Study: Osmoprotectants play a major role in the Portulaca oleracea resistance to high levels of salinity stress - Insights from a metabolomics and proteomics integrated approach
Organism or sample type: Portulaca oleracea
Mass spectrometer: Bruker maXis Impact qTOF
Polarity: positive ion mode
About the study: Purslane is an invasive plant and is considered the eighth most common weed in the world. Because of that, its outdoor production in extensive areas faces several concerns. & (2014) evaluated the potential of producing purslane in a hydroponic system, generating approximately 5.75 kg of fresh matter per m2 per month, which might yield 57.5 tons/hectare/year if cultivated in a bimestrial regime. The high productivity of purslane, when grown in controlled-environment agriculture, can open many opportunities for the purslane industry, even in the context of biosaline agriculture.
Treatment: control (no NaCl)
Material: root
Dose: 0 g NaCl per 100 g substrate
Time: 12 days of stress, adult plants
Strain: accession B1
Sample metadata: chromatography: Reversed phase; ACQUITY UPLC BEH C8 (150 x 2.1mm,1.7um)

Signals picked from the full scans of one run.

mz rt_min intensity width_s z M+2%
329.2 6.64 2.3e3 19 - -
327.2 6.64 1.6e3 2 - -
583.4 6.64 1.3e3 12 - -
643.5 6.65 1.5e3 11 - -
644.5 6.65 1.0e3 9 - -
914.0 6.65 9.2e2 25 - -
638.6 6.66 1.4e3 11 1 -
430.9 6.66 1.1e3 11 - -
952.7 6.66 9.7e2 13 - -
490.9 6.66 9.2e2 9 - -
547.5 6.67 1.2e3 7 - -
660.5 6.67 1.2e3 15 - -
522.6 6.67 9.2e2 3 - -
581.4 6.67 8.7e2 13 - -
1522.0 6.67 8.7e2 5 - -
875.3 6.68 1.2e3 9 - -
739.2 6.68 9.3e2 5 - -
719.9 6.68 9.0e2 5 - -
540.4 6.68 8.8e2 9 - -
700.5 6.68 8.2e2 12 - -
371.3 6.69 2.3e3 3 - -
468.4 6.69 8.4e2 11 - -
1010.4 6.69 8.3e2 4 - -
685.6 6.69 9.2e2 3 - -
681.2 6.69 8.3e2 8 - -
293.2 6.72 1.6e3 21 - -
700.8 6.72 9.4e2 12 - -
427.4 6.72 8.7e2 8 - -
307.2 6.73 2.4e3 5 - -
362.9 6.74 1.3e3 15 - -
897.1 6.74 1.0e3 8 - -
933.0 6.74 9.1e2 16 - -
722.6 6.74 1.0e3 11 - -
378.9 6.74 9.2e2 4 - -
925.7 6.74 8.4e2 12 - -
707.6 6.75 1.1e3 11 - -
344.2 6.76 1.1e3 42 - -
719.8 6.76 1.1e3 13 - -
701.2 6.76 8.3e2 4 - -
747.8 6.77 1.2e3 5 - -
972.0 6.77 8.5e2 13 - -
706.6 6.79 1.8e3 7 - -
327.2 6.79 1.8e3 4 - -
684.6 6.79 1.5e3 14 1 -
778.6 6.79 9.4e2 17 - -
856.0 6.79 8.5e2 8 - -
289.2 6.80 2.4e3 168 - -
874.9 6.80 1.3e3 6 1 -
388.2 6.80 1.1e3 14 - -
722.5 6.80 8.3e2 25 - -
489.8 6.81 1.8e3 2 - -
301.1 6.81 1.6e3 9 - -
461.4 6.81 8.8e2 4 - -
495.8 6.81 8.6e2 4 - -
664.5 6.81 8.5e2 20 - -
776.8 6.82 1.0e3 5 - -
914.0 6.82 8.8e2 9 - -
952.4 6.83 9.6e2 20 - -
359.3 6.83 8.4e2 11 - -
723.6 6.83 8.1e2 5 - -
700.5 6.84 1.0e3 13 - -
739.2 6.84 8.6e2 11 - -
867.6 6.85 1.1e3 50 - -
327.0 6.85 9.8e2 13 - -
752.0 6.85 9.6e2 5 - -
894.3 6.87 9.0e2 8 - -
307.2 6.88 2.2e3 7 - -
817.3 6.88 9.0e2 35 - -
433.3 6.89 9.4e2 7 - -
762.6 6.89 2.4e3 14 - -
1013.2 6.89 1.2e3 47 - -
430.9 6.89 1.1e3 14 - -
496.4 6.89 9.8e2 3 - -
952.7 6.90 1.1e3 4 - -
933.3 6.90 8.8e2 5 - -
739.9 6.90 8.2e2 9 - -
301.1 6.91 1.9e3 5 - -
662.1 6.91 1.0e3 5 - -
327.2 6.92 1.5e3 5 - -
345.1 6.92 1.5e3 97 - -
960.0 6.92 1.0e3 3 - -
778.2 6.92 1.0e3 14 - -
431.2 6.93 1.1e3 50 - -
438.4 6.93 1.1e3 55 - -
378.9 6.94 1.0e3 17 - -
339.3 6.94 9.8e2 24 - -
925.7 6.94 9.7e2 35 - -
839.1 6.94 9.0e2 21 - -
549.4 6.95 1.1e3 40 - -
353.3 6.95 1.1e3 35 - -
381.3 6.96 1.9e3 80 - -
700.8 6.96 9.3e2 11 - -
301.1 6.97 1.6e3 5 - -
955.2 6.97 8.6e2 29 - -
327.2 6.98 1.3e3 12 - -
388.2 6.98 1.1e3 6 - -
778.2 6.98 1.0e3 14 - -
983.7 6.98 9.8e2 31 - -
810.1 6.99 9.3e2 22 - -
295.0 7.00 2.5e3 4 - -
